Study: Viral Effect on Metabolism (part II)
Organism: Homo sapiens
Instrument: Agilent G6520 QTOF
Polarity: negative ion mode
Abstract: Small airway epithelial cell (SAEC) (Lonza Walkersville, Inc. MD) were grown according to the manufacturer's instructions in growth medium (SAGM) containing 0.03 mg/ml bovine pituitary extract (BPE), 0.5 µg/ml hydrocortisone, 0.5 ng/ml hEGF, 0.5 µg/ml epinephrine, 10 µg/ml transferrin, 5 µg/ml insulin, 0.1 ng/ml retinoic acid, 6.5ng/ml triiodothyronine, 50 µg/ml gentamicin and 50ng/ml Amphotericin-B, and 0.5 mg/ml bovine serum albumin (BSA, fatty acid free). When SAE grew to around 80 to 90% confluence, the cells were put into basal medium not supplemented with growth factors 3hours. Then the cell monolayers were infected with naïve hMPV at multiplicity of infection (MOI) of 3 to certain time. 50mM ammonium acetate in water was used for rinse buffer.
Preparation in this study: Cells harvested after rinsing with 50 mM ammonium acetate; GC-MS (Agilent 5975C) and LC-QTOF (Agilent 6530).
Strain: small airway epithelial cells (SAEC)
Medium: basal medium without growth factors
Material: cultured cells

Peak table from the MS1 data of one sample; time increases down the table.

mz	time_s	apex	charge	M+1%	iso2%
269.247	429	9.9e2	-	-	-
248.047	430	1.8e3	-	-	-
213.186	430	9.3e2	-	-	-
122.968	431	2.4e3	-	-	-
275.105	431	1.6e3	-	-	-
265.147	431	1.2e3	-	-	-
480.969	432	1.3e3	-	-	-
276.051	432	1.1e3	-	-	-
351.091	434	1.0e3	-	-	-
203.052	434	1.0e3	-	-	-
74.025	436	2.1e3	-	-	-
204.911	436	1.4e3	-	-	-
327.016	436	1.2e3	-	-	-
292.989	436	1.2e3	-	-	-
274.053	437	2.9e3	-	-	-
232.922	437	1.1e3	-	-	-
334.141	437	1.0e3	-	-	-
261.057	438	1.9e3	-	-	-
136.937	438	1.9e3	-	-	-
307.013	438	1.1e3	-	-	-
276.048	438	1.0e3	-	-	-
269.046	438	9.8e2	-	-	-
607.380	438	9.6e2	-	-	-
330.979	439	2.5e3	-	-	-
144.995	439	1.2e3	-	-	-
194.054	439	9.9e2	-	-	-
253.074	440	2.1e3	-	-	-
176.981	440	1.4e3	-	-	-
215.039	440	1.0e3	-	-	-
325.025	441	1.5e3	-	-	-
291.100	441	1.3e3	-	-	-
124.995	442	2.4e3	-	-	-
263.045	442	1.5e3	-	-	-
140.032	442	1.4e3	-	-	-
316.071	442	1.1e3	-	-	-
347.011	442	1.1e3	-	-	-
257.047	443	1.3e3	-	-	-
112.986	443	1.1e3	-	-	-
345.088	444	1.9e3	-	-	-
1034.991	444	1.7e3	-	-	-
119.135	444	1.3e3	-	-	-
365.264	444	1.3e3	-	-	-
265.144	444	1.1e3	-	-	-
209.069	445	2.5e3	-	-	-
344.981	445	1.3e3	-	-	-
273.010	445	1.2e3	-	-	-
220.065	445	1.2e3	-	-	-
205.050	446	1.6e3	-	-	-
117.057	447	1.5e3	-	-	-
194.057	447	1.1e3	-	-	-
225.003	447	9.9e2	-	-	-
223.014	448	1.9e3	-	-	-
124.993	449	2.9e3	-	-	-
263.040	449	1.8e3	-	-	-
844.946	449	1.8e3	-	-	-
375.119	449	1.7e3	-	-	-
1041.040	449	1.1e3	-	-	-
176.984	449	1.1e3	-	-	-
359.067	450	1.8e3	-	-	-
205.016	450	1.6e3	-	-	-
207.199	451	1.0e3	-	-	-
267.072	452	1.5e3	-	-	-
190.054	452	1.2e3	-	-	-
211.065	453	1.8e3	-	-	-
391.091	453	1.0e3	-	-	-
249.973	454	9.5e2	-	-	-
275.106	455	1.0e3	-	-	-
503.146	456	1.9e3	1	30	-
116.962	456	1.3e3	-	-	-
344.101	456	1.1e3	-	-	-
263.037	457	1.6e3	-	-	-
344.979	458	1.2e3	-	-	-
237.090	458	9.5e2	-	-	-
285.045	459	1.3e3	-	-	-
336.097	459	1.2e3	-	-	-
426.155	460	1.0e3	-	-	-
291.124	461	1.5e3	-	-	-
265.146	461	1.1e3	-	-	-
194.988	461	1.0e3	-	-	-
242.075	462	1.5e3	-	-	-
144.995	462	1.3e3	-	-	-
435.116	462	9.5e2	-	-	-
146.174	463	1.3e3	-	-	-
498.218	463	1.1e3	-	-	-
482.168	464	3.0e3	-	-	-
498.138	464	1.9e3	-	-	-
430.976	464	1.4e3	-	-	-
499.136	464	1.3e3	-	-	-
449.127	464	1.1e3	-	-	-
530.965	464	1.0e3	-	-	-
319.026	465	1.7e3	-	-	-
650.217	465	1.3e3	-	-	-
315.117	466	2.6e3	-	-	-
833.239	467	1.5e3	-	-	-
359.131	467	1.2e3	-	-	-
394.229	467	1.1e3	-	-	-
263.033	468	1.7e3	-	-	-
519.119	468	1.7e3	-	-	-
681.160	468	1.1e3	-	-	-
230.987	469	3.1e3	-	-	-
331.086	469	2.8e3	1	22	-
389.034	469	1.2e3	-	-	-
455.179	469	1.2e3	-	-	-
817.264	469	1.1e3	1	43	-
189.036	469	1.0e3	-	-	-
211.070	470	2.3e3	-	-	-
311.169	470	1.2e3	-	-	-
291.128	472	2.2e3	-	-	-
513.110	472	1.5e3	-	-	-
165.020	472	1.1e3	-	-	-
666.189	472	9.8e2	-	-	-
439.187	472	9.8e2	-	-	-
129.049	473	2.8e3	-	-	-
384.143	473	2.2e3	-	-	-
354.853	475	9.7e2	-	-	-
150.017	475	9.5e2	-	-	-
194.054	476	9.5e2	-	-	-
444.979	477	1.1e3	-	-	-
480.969	478	1.2e3	-	-	-
539.122	480	2.3e3	-	-	-
555.095	481	1.7e3	-	-	-
243.038	481	9.3e2	-	-	-
129.050	482	2.5e3	-	-	-
225.006	482	9.4e2	-	-	-
389.041	485	1.7e3	-	-	-
180.990	487	2.5e3	-	-	-
263.048	487	1.7e3	-	-	-
285.042	488	9.9e2	-	-	-
388.131	490	1.1e3	-	-	-
206.018	491	1.1e3	-	-	-
225.079	493	1.7e3	-	-	-
262.975	495	1.9e3	-	-	-
494.968	497	1.3e3	-	-	-
339.044	498	1.1e3	-	-	-
194.987	498	9.3e2	-	-	-
251.076	499	2.6e3	-	-	-
276.952	500	1.4e3	-	-	-
135.971	500	1.3e3	-	-	-
215.072	501	1.2e3	-	-	-
248.043	502	2.1e3	-	-	-
352.860	502	9.6e2	-	-	-
265.150	502	9.6e2	-	-	-
605.997	503	1.3e3	-	-	-
125.033	503	9.9e2	-	-	-
332.061	505	1.5e3	-	-	-
269.246	506	1.2e3	-	-	-
136.891	506	1.1e3	-	-	-
278.949	506	1.0e3	-	-	-
267.067	509	1.4e3	-	-	-
413.106	510	1.0e3	-	-	-
386.819	510	9.3e2	-	-	-
129.049	512	2.0e3	-	-	-
323.097	513	2.0e3	-	-	-
257.075	513	1.7e3	-	-	-
387.051	514	2.7e3	-	-	-
635.353	514	9.8e2	-	-	-
134.895	515	3.1e3	-	-	-
444.992	515	1.9e3	-	-	-
308.086	515	1.6e3	-	-	-
199.804	515	1.2e3	-	-	-
278.953	515	1.1e3	-	-	-
446.999	516	1.4e3	-	-	-
325.023	517	1.4e3	-	-	-
250.040	517	1.2e3	-	-	-
504.958	517	1.1e3	-	-	-
310.083	517	1.1e3	-	-	-
401.074	517	9.5e2	-	-	-
251.077	518	1.9e3	-	-	-
286.102	518	1.3e3	-	-	-
339.055	519	1.2e3	-	-	-
181.034	519	1.1e3	-	-	-
388.816	520	1.2e3	-	-	-
535.168	521	2.2e3	-	-	-
487.278	521	1.4e3	-	-	-
129.045	522	1.8e3	-	-	-
488.984	522	1.6e3	-	-	-
115.075	522	1.6e3	-	-	-
486.986	522	1.4e3	-	-	-
271.086	524	1.5e3	-	-	-
211.072	525	1.5e3	-	-	-
336.907	525	1.1e3	-	-	-
418.089	526	1.1e3	-	-	-
380.889	526	9.3e2	-	-	-
136.051	526	9.2e2	-	-	-
337.237	527	1.8e3	-	-	-
201.054	527	1.1e3	-	-	-
380.070	527	9.9e2	-	-	-
334.913	527	9.9e2	-	-	-
322.111	528	2.8e3	-	-	-
378.893	528	1.6e3	-	-	-
431.018	528	1.6e3	-	-	-
376.894	528	1.4e3	-	-	-
546.944	528	1.3e3	-	-	-
470.252	528	1.1e3	-	-	-
137.035	529	2.5e3	-	-	-
544.964	529	1.7e3	-	-	-
418.095	529	1.3e3	-	-	-
258.919	529	9.2e2	-	-	-
318.936	530	2.4e3	-	-	-
594.970	530	1.0e3	-	-	-
